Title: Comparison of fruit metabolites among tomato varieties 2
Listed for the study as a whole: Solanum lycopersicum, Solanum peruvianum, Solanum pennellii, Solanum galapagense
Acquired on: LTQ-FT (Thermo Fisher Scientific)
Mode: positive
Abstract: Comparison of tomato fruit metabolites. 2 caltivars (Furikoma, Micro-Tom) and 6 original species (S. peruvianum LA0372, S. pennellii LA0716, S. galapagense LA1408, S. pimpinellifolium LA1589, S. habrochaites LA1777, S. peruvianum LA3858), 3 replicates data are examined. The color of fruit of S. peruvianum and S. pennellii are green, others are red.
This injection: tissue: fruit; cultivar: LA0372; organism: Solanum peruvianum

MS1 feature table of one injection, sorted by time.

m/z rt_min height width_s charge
540.765 18.77 7.7e5 9 2
624.375 18.77 6.6e5 9 1
1080.524 18.77 5.0e5 9 1
549.279 18.77 1.0e5 7 2
540.756 18.77 1.0e5 9 2
142.098 18.77 5.8e4 9 -
376.038 18.80 3.7e5 17 -
609.270 18.80 6.2e4 155 -
235.181 18.94 3.5e5 36 -
378.035 18.94 3.5e5 18 -
810.414 18.94 2.3e5 700 -
380.033 18.94 1.1e5 115 -
695.365 19.02 2.2e6 6 1
492.187 19.02 1.6e5 8 1
743.205 19.04 1.9e5 6 1
814.461 19.07 6.1e4 6 -
635.809 19.07 5.7e4 6 2
417.176 19.10 1.6e5 7 -
549.772 19.10 9.5e4 8 2
434.203 19.10 8.9e4 8 -
642.387 19.10 7.0e4 8 1
933.266 19.15 1.8e6 10 1
235.181 19.15 3.2e5 12 1
933.239 19.15 2.3e5 9 1
723.824 19.24 6.2e4 11 2
142.098 19.24 5.7e4 20 -
990.492 19.27 5.7e4 9 1
378.035 19.34 3.3e5 23 -
963.280 19.40 1.8e5 9 1
533.260 19.46 2.8e5 8 1
445.135 19.49 2.8e5 8 1
951.281 19.49 1.2e5 8 1
540.766 19.53 2.1e5 8 2
624.376 19.53 1.7e5 10 1
1080.528 19.53 1.4e5 13 1
635.809 19.53 1.0e5 8 2
814.461 19.53 9.7e4 8 -
142.098 19.53 6.1e4 25 -
387.202 19.56 6.1e4 11 -
378.036 19.62 3.5e5 70 1
